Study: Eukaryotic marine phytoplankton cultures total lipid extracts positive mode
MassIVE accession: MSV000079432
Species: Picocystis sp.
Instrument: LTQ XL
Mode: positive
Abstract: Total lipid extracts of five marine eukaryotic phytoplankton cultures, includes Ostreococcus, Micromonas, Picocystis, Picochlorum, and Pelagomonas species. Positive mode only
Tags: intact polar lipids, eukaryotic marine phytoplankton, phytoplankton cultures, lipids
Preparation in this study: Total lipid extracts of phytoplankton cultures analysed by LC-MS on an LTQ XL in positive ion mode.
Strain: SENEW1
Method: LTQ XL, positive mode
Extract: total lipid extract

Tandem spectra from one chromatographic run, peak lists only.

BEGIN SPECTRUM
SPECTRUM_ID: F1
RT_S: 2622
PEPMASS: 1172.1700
> (1155.531,10)
> (1154.419,56)
> (1153.429,100)
> (1149.795,7)
> (1148.735,7)
> (1137.438,9)
> (1109.629,8)
> (1102.602,7)
> (1057.789,8)
> (990.690,8)
> (989.813,8)
> (988.475,12)
> (943.349,6)
> (873.332,7)
> (846.489,7)
> (740.685,7)
> (485.324,8)
> (441.162,10)
END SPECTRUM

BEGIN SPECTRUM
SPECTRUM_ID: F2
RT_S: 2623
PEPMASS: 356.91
> (311.063,19)
> (296.989,100)
> (268.828,2)
> (260.950,1)
> (259.896,1)
> (252.989,1)
> (251.923,1)
> (250.921,3)
> (242.914,31)
> (241.877,18)
> (240.872,19)
END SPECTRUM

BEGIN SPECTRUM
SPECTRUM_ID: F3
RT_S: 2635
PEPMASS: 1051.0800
> (991.626,9)
> (983.651,22)
> (982.624,30)
> (981.360,13)
> (937.728,8)
> (936.834,14)
> (935.836,14)
> (915.645,8)
> (914.658,11)
> (869.738,54)
> (868.570,100)
> (867.621,73)
> (866.753,21)
> (822.699,9)
> (799.672,8)
> (640.817,14)
> (639.972,12)
> (638.843,21)
END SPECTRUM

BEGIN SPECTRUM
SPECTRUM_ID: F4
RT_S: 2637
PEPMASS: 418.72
> (401.082,2)
> (375.716,6)
> (375.064,5)
> (374.198,1)
> (372.898,2)
> (358.892,60)
> (357.838,100)
> (357.124,20)
> (350.990,1)
> (304.788,3)
> (303.912,2)
> (303.014,3)
> (293.062,5)
> (275.040,9)
> (148.992,10)
> (126.964,5)
END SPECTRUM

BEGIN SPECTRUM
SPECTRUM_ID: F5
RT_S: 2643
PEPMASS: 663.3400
> (608.296,10)
> (607.319,100)
> (595.958,6)
> (594.834,19)
> (593.906,15)
> (552.256,7)
> (551.202,40)
> (549.895,4)
> (548.854,14)
> (547.871,12)
> (546.757,5)
> (495.258,4)
> (481.941,4)
> (480.927,7)
> (479.827,6)
> (434.870,4)
> (433.917,5)
> (318.897,5)
END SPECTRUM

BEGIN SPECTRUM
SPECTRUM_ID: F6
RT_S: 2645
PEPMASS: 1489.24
> (1467.117,18)
> (1457.649,8)
> (1454.324,10)
> (1453.067,17)
> (1422.352,9)
> (1420.113,10)
> (1400.978,11)
> (1397.657,19)
> (1396.070,100)
> (1372.586,12)
> (1368.570,8)
> (1362.739,15)
> (1335.174,9)
> (1286.176,12)
> (1218.712,9)
> (1147.406,8)
> (836.354,13)
> (758.808,10)
END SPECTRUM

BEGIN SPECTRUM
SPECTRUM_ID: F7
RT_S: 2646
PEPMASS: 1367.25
> (1347.515,12)
> (1346.557,28)
> (1343.082,25)
> (1335.115,16)
> (1333.242,16)
> (1332.498,28)
> (1331.856,100)
> (1331.064,20)
> (1305.913,22)
> (1299.566,13)
> (1297.541,41)
> (1275.094,38)
> (1269.010,12)
> (1230.725,14)
> (1200.802,19)
> (1141.564,14)
> (1137.907,14)
> (1002.645,15)
END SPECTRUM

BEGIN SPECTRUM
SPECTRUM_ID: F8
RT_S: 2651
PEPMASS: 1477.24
> (1443.073,37)
> (1441.836,83)
> (1441.132,21)
> (1418.885,39)
> (1416.360,62)
> (1412.539,100)
> (1386.200,38)
> (1384.242,46)
> (1355.661,31)
> (1341.520,29)
> (1316.586,40)
> (1289.558,29)
> (1286.962,32)
> (1275.488,21)
> (1210.477,16)
> (1166.576,19)
> (1046.505,25)
> (830.414,20)
END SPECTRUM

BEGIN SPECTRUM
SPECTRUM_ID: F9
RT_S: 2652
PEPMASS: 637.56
> (628.874,16)
> (620.447,28)
> (607.914,17)
> (584.932,30)
> (568.774,34)
> (524.894,71)
> (502.860,100)
> (494.042,25)
> (455.780,27)
> (454.693,95)
> (386.788,37)
> (385.045,21)
> (377.652,25)
> (355.746,33)
> (341.199,19)
> (273.231,37)
> (221.051,19)
> (184.154,15)
END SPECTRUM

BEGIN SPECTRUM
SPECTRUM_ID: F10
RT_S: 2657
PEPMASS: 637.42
> (620.426,13)
> (619.551,13)
> (606.788,14)
> (590.693,13)
> (584.798,14)
> (568.805,15)
> (502.912,100)
> (494.142,13)
> (455.964,14)
> (454.718,76)
> (399.700,17)
> (386.938,25)
> (377.943,19)
> (355.844,35)
> (341.042,16)
> (272.797,16)
> (265.022,13)
> (221.218,16)
END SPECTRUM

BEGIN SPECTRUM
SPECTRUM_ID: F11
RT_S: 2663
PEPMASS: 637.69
> (620.422,40)
> (606.726,24)
> (584.827,19)
> (568.766,32)
> (524.820,26)
> (503.353,66)
> (502.600,100)
> (455.806,19)
> (454.771,92)
> (386.810,27)
> (385.062,37)
> (377.709,40)
> (355.729,34)
> (341.150,29)
> (318.745,18)
> (272.848,22)
> (265.090,27)
> (221.078,20)
END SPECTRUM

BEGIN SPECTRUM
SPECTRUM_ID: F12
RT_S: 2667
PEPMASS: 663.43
> (646.149,1)
> (616.764,2)
> (608.297,22)
> (607.306,100)
> (595.823,2)
> (594.802,4)
> (593.781,2)
> (552.266,10)
> (551.224,37)
> (548.835,2)
> (547.764,2)
> (546.853,1)
> (526.870,2)
> (496.275,1)
> (495.219,4)
> (480.866,1)
> (318.805,1)
END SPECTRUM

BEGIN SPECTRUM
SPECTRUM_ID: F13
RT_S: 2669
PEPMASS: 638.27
> (628.773,77)
> (620.524,14)
> (606.719,19)
> (584.982,27)
> (570.822,13)
> (568.763,17)
> (503.808,14)
> (502.842,100)
> (494.336,15)
> (456.881,14)
> (455.861,17)
> (454.781,63)
> (399.488,18)
> (386.923,21)
> (385.082,16)
> (341.009,19)
> (272.914,15)
> (221.117,19)
END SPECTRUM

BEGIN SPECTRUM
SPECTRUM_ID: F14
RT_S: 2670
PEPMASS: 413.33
> (396.374,2)
> (394.719,3)
> (381.288,2)
> (377.146,1)
> (366.967,2)
> (352.922,3)
> (352.209,2)
> (344.817,3)
> (314.175,2)
> (302.062,17)
> (301.129,100)
> (300.046,5)
> (298.856,18)
> (297.924,6)
> (296.930,2)
> (188.973,11)
> (184.132,4)
> (170.955,6)
END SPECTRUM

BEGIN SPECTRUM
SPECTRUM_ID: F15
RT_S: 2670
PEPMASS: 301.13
> (232.055,2)
> (190.133,5)
> (188.961,100)
> (185.966,2)
> (185.048,3)
> (172.021,14)
> (171.036,85)
> (153.130,4)
END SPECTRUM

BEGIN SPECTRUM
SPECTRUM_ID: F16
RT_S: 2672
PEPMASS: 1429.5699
> (1415.163,31)
> (1412.758,37)
> (1411.454,54)
> (1393.810,52)
> (1366.446,19)
> (1342.485,22)
> (1336.163,100)
> (1311.395,30)
> (1309.621,26)
> (1308.588,78)
> (1306.860,32)
> (1296.335,27)
> (1289.769,30)
> (1234.701,24)
> (1230.577,21)
> (1047.009,31)
> (820.929,28)
> (729.946,25)
END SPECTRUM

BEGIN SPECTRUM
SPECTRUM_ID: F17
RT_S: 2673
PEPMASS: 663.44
> (617.825,1)
> (616.741,2)
> (608.338,20)
> (607.267,100)
> (595.673,1)
> (594.726,3)
> (593.673,1)
> (552.312,7)
> (551.186,36)
> (549.689,1)
> (548.743,2)
> (547.723,2)
> (546.473,2)
> (526.802,1)
> (526.031,1)
> (496.205,1)
> (495.191,4)
END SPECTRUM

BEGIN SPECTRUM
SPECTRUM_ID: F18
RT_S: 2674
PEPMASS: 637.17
> (620.452,24)
> (618.512,14)
> (606.906,18)
> (590.908,13)
> (584.896,17)
> (568.731,22)
> (502.835,100)
> (494.209,17)
> (454.780,61)
> (443.966,14)
> (421.703,14)
> (386.893,22)
> (385.090,19)
> (355.755,19)
> (333.836,14)
> (264.987,13)
> (243.035,16)
> (221.132,19)
END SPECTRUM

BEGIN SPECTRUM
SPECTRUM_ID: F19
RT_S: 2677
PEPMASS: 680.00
> (663.447,100)
> (662.820,38)
> (661.312,16)
> (656.229,6)
> (633.685,7)
> (632.755,15)
> (623.225,9)
> (622.420,12)
> (621.260,10)
> (620.228,16)
> (619.191,34)
> (612.826,14)
> (611.794,13)
> (610.734,26)
> (564.873,15)
> (544.631,11)
> (496.867,8)
> (409.013,6)
END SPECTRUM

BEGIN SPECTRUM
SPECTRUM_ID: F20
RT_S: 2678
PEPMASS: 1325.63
> (1303.771,100)
> (1300.925,22)
> (1296.289,23)
> (1291.994,22)
> (1291.392,27)
> (1290.006,30)
> (1278.972,20)
> (1262.183,37)
> (1255.327,29)
> (1252.843,34)
> (1208.723,29)
> (1199.248,30)
> (1187.682,26)
> (1186.537,27)
> (1184.379,43)
> (1164.970,25)
> (1101.239,24)
> (1046.396,22)
END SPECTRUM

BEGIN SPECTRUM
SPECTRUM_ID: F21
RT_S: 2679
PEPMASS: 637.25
> (619.277,23)
> (608.548,23)
> (607.052,22)
> (584.780,37)
> (568.825,40)
> (567.782,35)
> (503.355,31)
> (502.702,94)
> (500.820,23)
> (465.952,21)
> (455.800,20)
> (454.765,100)
> (399.786,23)
> (386.752,58)
> (356.023,37)
> (273.019,33)
> (221.062,30)
> (184.129,24)
END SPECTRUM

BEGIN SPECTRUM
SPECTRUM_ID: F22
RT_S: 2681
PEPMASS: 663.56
> (644.522,1)
> (616.662,2)
> (608.284,26)
> (607.289,100)
> (596.811,1)
> (594.792,3)
> (552.296,12)
> (551.221,38)
> (548.893,1)
> (496.236,1)
> (495.184,3)
END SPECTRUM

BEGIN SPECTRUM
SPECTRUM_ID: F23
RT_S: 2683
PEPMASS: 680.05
> (663.276,100)
> (662.668,16)
> (661.434,8)
> (633.966,3)
> (632.793,3)
> (623.416,4)
> (622.363,7)
> (621.275,3)
> (620.458,9)
> (619.258,15)
> (612.802,6)
> (611.772,2)
> (610.694,8)
> (564.447,2)
> (562.634,3)
> (544.709,5)
> (542.791,3)
> (408.888,3)
END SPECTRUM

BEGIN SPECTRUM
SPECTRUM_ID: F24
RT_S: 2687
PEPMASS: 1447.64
> (1438.767,24)
> (1425.735,27)
> (1413.426,40)
> (1412.078,44)
> (1411.362,26)
> (1410.115,100)
> (1393.846,30)
> (1378.944,49)
> (1369.157,36)
> (1360.467,38)
> (1355.792,57)
> (1329.624,21)
> (1298.075,24)
> (1267.745,23)
> (1265.704,29)
> (1224.632,26)
> (1208.746,42)
> (704.302,25)
END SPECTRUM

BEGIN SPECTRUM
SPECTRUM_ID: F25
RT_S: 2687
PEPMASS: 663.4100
> (645.511,1)
> (616.747,2)
> (608.281,20)
> (607.242,100)
> (595.661,2)
> (594.701,3)
> (593.660,1)
> (552.310,10)
> (551.245,41)
> (496.232,1)
> (495.240,4)
END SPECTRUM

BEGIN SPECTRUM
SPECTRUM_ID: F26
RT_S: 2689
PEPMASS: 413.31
> (396.114,1)
> (394.877,5)
> (377.085,1)
> (354.908,1)
> (353.682,2)
> (352.699,3)
> (345.906,2)
> (344.808,6)
> (328.927,1)
> (302.169,17)
> (301.113,100)
> (298.908,6)
> (296.991,1)
> (226.902,2)
> (188.953,11)
> (184.072,3)
> (170.895,8)
END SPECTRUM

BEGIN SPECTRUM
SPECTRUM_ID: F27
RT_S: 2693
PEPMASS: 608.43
> (592.276,9)
> (591.191,100)
> (590.198,10)
> (573.420,3)
> (562.770,3)
> (552.324,3)
> (551.185,8)
> (547.230,3)
> (540.844,7)
> (496.342,2)
> (472.852,5)
> (472.148,2)
> (425.964,2)
> (413.179,2)
> (353.233,2)
> (309.113,2)
> (307.269,2)
> (184.046,29)
END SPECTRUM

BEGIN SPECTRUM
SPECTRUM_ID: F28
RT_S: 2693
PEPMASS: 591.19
> (573.214,32)
> (547.219,88)
> (503.317,76)
> (485.140,10)
> (459.318,34)
> (441.228,27)
> (415.124,21)
> (397.277,50)
> (371.229,17)
> (353.130,36)
> (311.283,16)
> (309.250,44)
> (308.225,19)
> (307.248,46)
> (235.873,16)
> (221.057,42)
> (177.056,100)
> (175.166,19)
END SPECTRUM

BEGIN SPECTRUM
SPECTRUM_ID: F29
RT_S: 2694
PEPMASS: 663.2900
> (607.363,100)
> (606.720,11)
> (551.295,30)
> (495.296,3)
END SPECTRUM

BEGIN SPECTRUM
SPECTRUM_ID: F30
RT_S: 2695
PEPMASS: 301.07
> (189.988,12)
> (189.007,86)
> (188.002,1)
> (171.817,9)
> (170.958,100)
END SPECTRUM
